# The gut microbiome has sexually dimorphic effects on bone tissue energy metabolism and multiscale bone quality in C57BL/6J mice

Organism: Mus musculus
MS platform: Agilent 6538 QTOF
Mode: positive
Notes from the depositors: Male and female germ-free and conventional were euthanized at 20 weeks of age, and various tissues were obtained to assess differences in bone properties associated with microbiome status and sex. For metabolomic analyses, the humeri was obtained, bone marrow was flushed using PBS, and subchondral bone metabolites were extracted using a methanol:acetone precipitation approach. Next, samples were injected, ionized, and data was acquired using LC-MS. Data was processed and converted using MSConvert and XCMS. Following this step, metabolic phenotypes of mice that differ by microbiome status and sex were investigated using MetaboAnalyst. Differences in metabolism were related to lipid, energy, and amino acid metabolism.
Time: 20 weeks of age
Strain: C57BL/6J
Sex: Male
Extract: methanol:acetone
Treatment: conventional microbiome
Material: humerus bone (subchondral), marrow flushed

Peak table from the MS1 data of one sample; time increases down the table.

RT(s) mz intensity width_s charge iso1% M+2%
905 109.073 9.2e2 15 - - -
906 111.940 1.6e3 26 - - -
906 161.101 1.3e3 14 - - -
906 126.062 1.3e3 30 - - -
907 256.902 1.1e3 25 - - -
909 102.088 9.5e2 29 - - -
910 173.076 1.2e3 11 - - -
910 381.291 1.1e3 42 - - -
910 270.912 1.1e3 38 - - -
911 215.119 1.2e3 26 - - -
911 124.148 1.0e3 11 - - -
913 134.940 1.4e3 20 - - -
913 220.927 1.3e3 12 - - -
914 217.103 4.5e3 22 - - -
914 120.968 2.4e3 38 - - -
914 243.936 1.6e3 114 - - -
914 218.915 1.4e3 64 - - -
914 126.965 1.3e3 10 - - -
914 158.972 1.3e3 20 - - -
915 120.964 2.6e3 16 - - -
917 142.974 3.6e3 123 - - -
917 158.959 1.6e3 241 - - -
917 176.926 9.3e2 16 - - -
917 215.083 7.9e2 8 - - -
918 137.102 2.0e3 22 - - -
918 143.991 1.6e3 12 - - -
920 230.884 1.6e3 67 - - -
920 110.974 1.2e3 14 - - -
920 124.152 1.1e3 45 - - -
921 139.002 1.2e3 16 - - -
921 250.174 9.3e2 23 - - -
921 231.249 8.9e2 10 - - -
922 285.276 2.4e3 94 - - -
922 205.905 2.1e3 20 - - -
922 102.127 1.8e3 50 - - -
922 305.239 8.1e2 10 - - -
924 226.948 2.4e3 79 - - -
924 126.997 1.5e3 78 - - -
925 114.951 1.7e3 8 - - -
926 138.097 6.7e3 45 - - -
926 231.905 2.0e3 82 - - -
926 121.086 1.3e3 11 - - -
926 173.076 1.1e3 12 - - -
928 141.953 3.1e3 35 - - -
928 301.134 1.6e3 151 - - -
928 116.973 1.4e3 25 - - -
928 126.062 1.0e3 11 - - -
929 117.931 1.3e3 22 - - -
929 201.883 1.1e3 10 - - -
930 148.110 1.4e3 30 - - -
930 218.915 1.1e3 8 - - -
930 128.948 1.0e3 30 - - -
930 288.912 9.9e2 19 - - -
933 126.961 1.4e3 8 - - -
933 130.922 1.1e3 15 - - -
933 245.106 9.1e2 11 - - -
935 297.164 8.4e2 8 - - -
936 105.940 1.1e3 10 - - -
936 1521.954 1.1e3 82 - - -
936 381.291 9.8e2 30 - - -
937 137.962 2.3e3 72 - - -
937 100.939 1.7e3 15 - - -
937 270.912 1.1e3 26 - - -
937 130.982 9.6e2 10 - - -
939 425.210 1.2e3 30 - - -
939 100.074 9.1e2 12 - - -
940 168.946 1.4e3 12 - - -
940 193.991 1.1e3 26 - - -
940 114.088 1.0e3 15 - - -
940 125.960 8.5e2 12 - - -
941 102.053 1.9e3 46 - - -
941 130.155 1.0e3 8 - - -
941 239.234 9.2e2 29 - - -
943 245.095 8.6e2 12 - - -
944 217.097 3.6e3 12 - - -
944 127.020 9.0e2 10 - - -
945 120.968 2.9e3 16 - - -
945 114.951 1.7e3 26 - - -
945 134.940 1.4e3 23 - - -
945 123.007 1.2e3 11 - - -
945 156.957 1.1e3 11 - - -
945 205.900 9.8e2 8 - - -
947 102.123 1.5e3 12 - - -
948 305.154 1.7e3 8 - - -
948 135.001 1.1e3 10 - - -
948 250.174 9.8e2 8 - - -
951 100.074 1.4e3 11 - - -
952 115.975 1.8e3 63 - - -
952 205.905 1.7e3 22 - - -
952 126.957 1.4e3 15 - - -
954 158.976 1.7e3 8 - - -
954 200.906 9.4e2 8 - - -
955 109.099 1.1e3 22 - - -
956 212.140 1.1e3 15 - - -
958 217.103 3.9e3 34 - - -
958 305.148 1.8e3 7 - - -
958 120.952 1.7e3 12 - - -
958 111.940 1.3e3 15 - - -
958 295.188 1.1e3 45 - - -
958 164.992 9.6e2 19 - - -
